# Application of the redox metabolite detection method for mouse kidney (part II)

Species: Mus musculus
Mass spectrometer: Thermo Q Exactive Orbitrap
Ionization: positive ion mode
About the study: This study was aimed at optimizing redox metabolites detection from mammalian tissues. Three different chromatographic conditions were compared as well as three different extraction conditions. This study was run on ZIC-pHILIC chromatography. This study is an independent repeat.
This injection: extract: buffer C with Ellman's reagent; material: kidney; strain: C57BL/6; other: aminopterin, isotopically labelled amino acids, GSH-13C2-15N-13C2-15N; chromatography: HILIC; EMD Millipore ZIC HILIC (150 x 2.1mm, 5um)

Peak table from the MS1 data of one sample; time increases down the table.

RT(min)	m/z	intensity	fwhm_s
10.63	347.229	7.1e4	15
10.63	218.984	7.1e4	13
10.63	212.032	7.0e4	11
10.63	145.050	6.3e4	15
10.63	424.039	6.1e4	9
10.66	335.135	5.4e5	20
10.66	243.027	2.4e5	35
10.66	401.918	2.3e5	15
10.66	176.962	2.2e5	22
10.66	434.142	2.0e5	15
10.66	283.019	1.6e5	22
10.66	414.884	1.5e5	17
10.66	347.072	1.2e5	17
10.66	253.103	1.1e5	93
10.66	379.936	1.1e5	11
10.66	305.109	1.1e5	13
10.66	203.007	1.1e5	22
10.66	521.878	9.9e4	13
10.66	303.119	8.8e4	17
10.66	314.075	8.0e4	13
10.66	170.021	7.9e4	11
10.66	195.968	7.2e4	17
10.66	336.894	6.2e4	9
10.66	287.222	5.7e4	35
10.66	423.900	5.7e4	15
10.66	374.130	5.6e4	13
10.66	234.185	5.4e4	17
10.66	236.113	5.3e4	26
10.70	631.150	5.7e5	15
10.70	142.948	4.9e5	78
10.70	335.074	3.8e5	13
10.70	263.052	2.3e5	13
10.70	430.862	2.0e5	17
10.70	348.056	1.7e5	17
10.70	380.858	1.4e5	17
10.70	240.925	1.4e5	15
10.70	262.907	1.2e5	20
10.70	256.928	1.2e5	15
10.70	436.867	1.1e5	17
10.70	278.910	9.0e4	17
10.70	452.844	8.3e4	13
10.70	290.086	8.0e4	15
10.70	357.056	7.0e4	11
10.70	190.035	6.8e4	24
10.70	478.835	5.9e4	9
10.70	177.149	4.9e4	15
10.70	253.118	4.7e4	13
10.72	746.469	1.4e5	11
10.72	746.219	1.2e5	9
10.74	653.132	1.2e5	15
10.74	205.086	5.4e4	11
10.77	333.177	1.5e5	20
10.77	312.117	1.2e5	13
10.77	746.552	1.1e5	27
10.77	300.892	8.2e4	15
10.77	330.080	6.3e4	13
10.77	301.017	5.6e4	19
10.77	452.256	5.0e4	9
10.77	260.076	4.8e4	11
10.81	223.075	6.0e5	13
10.81	249.144	4.9e5	13
10.81	522.204	2.3e5	20
10.81	383.229	2.2e5	17
10.81	289.176	1.0e5	11
10.81	112.050	9.0e4	26
10.81	304.150	8.5e4	9
10.81	261.037	8.5e4	22
10.81	297.144	7.7e4	11
10.81	316.994	6.8e4	13
10.81	360.140	6.6e4	13
10.81	200.184	6.3e4	35
10.81	106.050	5.8e4	13
10.81	304.186	5.6e4	11
10.85	274.176	4.4e5	13
10.85	260.160	4.4e5	13
10.85	313.029	3.7e5	15
10.85	219.005	3.5e5	15
10.85	237.016	3.4e5	15
10.85	273.037	3.3e5	15
10.85	561.193	3.3e5	15
10.85	527.159	3.2e5	13
10.85	348.140	2.4e5	15
10.85	339.140	2.2e5	17
10.85	377.113	1.5e5	13
10.85	279.071	1.3e5	17
10.85	340.088	1.1e5	11
10.85	398.994	9.5e4	19
10.85	307.026	9.0e4	19
10.85	512.949	8.2e4	11
10.85	140.995	7.1e4	11
10.85	233.027	6.3e4	17
10.85	496.971	5.3e4	11
10.85	166.107	4.6e4	13
10.88	365.083	5.9e5	19
10.88	411.075	4.3e5	13
10.88	300.075	3.6e5	15
10.88	233.149	3.4e5	15
10.88	254.087	3.3e5	22
10.88	275.171	2.0e5	17
10.88	346.041	1.7e5	17
10.88	219.026	1.7e5	15
10.88	308.127	1.6e5	13
10.88	367.098	1.2e5	41
10.88	442.930	1.0e5	24
10.88	947.964	9.6e4	9
10.88	427.040	9.1e4	15
10.88	302.071	9.0e4	15
10.88	261.072	9.0e4	15
10.88	414.972	7.8e4	17
10.88	275.087	5.9e4	11
10.88	185.165	5.9e4	11
10.88	174.992	5.8e4	9
10.88	353.121	5.7e4	24
10.88	158.118	5.6e4	11
10.88	394.012	5.0e4	11
10.88	102.091	4.9e4	17
10.88	247.048	4.7e4	11
10.92	226.128	3.7e5	22
10.92	411.114	2.9e5	13
10.92	469.050	2.1e5	15
10.92	562.156	2.0e5	15
10.92	260.044	1.5e5	19
10.92	313.066	1.2e5	17
10.92	453.198	1.2e5	11
10.92	948.214	1.2e5	24
10.92	349.087	9.2e4	19
10.92	627.949	8.6e4	13
10.92	226.180	8.2e4	359
10.92	758.570	6.3e4	35
10.92	421.156	6.2e4	13
10.92	598.000	6.2e4	22
10.92	172.097	5.1e4	24
10.95	508.004	6.6e5	19
10.95	258.145	3.7e5	19
10.95	529.971	3.0e5	22
10.95	400.147	1.9e5	17
10.95	144.066	1.4e5	19
10.95	273.144	1.3e5	19
10.95	426.991	1.1e5	15
10.95	244.067	1.1e5	19
10.95	147.113	1.1e5	26
10.95	509.039	9.9e4	13
10.95	571.000	9.5e4	15
10.95	525.017	9.3e4	15
10.95	268.967	9.0e4	30
10.95	331.077	8.9e4	22
10.95	303.047	8.8e4	19
10.95	315.095	8.7e4	11
10.95	261.144	7.9e4	9
10.95	261.121	6.7e4	13
10.95	414.951	6.3e4	15
10.95	128.071	5.8e4	26
10.95	574.957	5.7e4	9
10.95	216.018	5.0e4	11
10.99	422.036	5.5e5	17
10.99	589.045	4.6e5	17
10.99	152.071	2.8e5	56
10.99	654.062	1.8e5	15
10.99	611.026	1.7e5	13
10.99	368.122	1.6e5	13
10.99	424.041	1.5e5	15
10.99	389.080	1.4e5	19
10.99	391.044	1.3e5	19
10.99	482.997	1.1e5	24
10.99	191.066	9.3e4	26
10.99	464.912	8.9e4	17
10.99	746.636	8.8e4	11
10.99	387.065	8.1e4	15
10.99	252.159	7.3e4	72
10.99	567.063	6.5e4	9
10.99	97.028	6.4e4	17
10.99	237.108	6.3e4	15
10.99	255.101	6.3e4	13
10.99	135.080	6.3e4	48
10.99	253.996	5.3e4	9
11.03	104.103	2.4e5	9
11.03	131.118	6.7e4	15
11.03	167.107	6.7e4	39
11.06	746.220	9.2e4	15
11.06	304.175	6.7e4	59
11.06	174.992	5.9e4	19
11.06	813.964	5.3e4	9
11.10	181.008	2.5e5	37
11.10	506.099	2.5e5	17
11.10	353.134	1.5e5	19
11.10	372.952	1.2e5	37
11.10	90.091	1.1e5	41
11.10	291.118	9.7e4	9
11.10	274.975	9.0e4	11
11.10	304.162	8.7e4	13
11.10	261.181	8.1e4	13
11.10	391.182	7.5e4	11
11.10	172.170	7.5e4	65
11.10	371.315	6.1e4	24
11.10	155.118	6.1e4	13
11.10	180.159	5.8e4	15
11.10	125.096	5.4e4	22
11.10	137.060	4.7e4	9
11.13	305.182	2.7e5	17
11.13	403.171	2.1e5	13
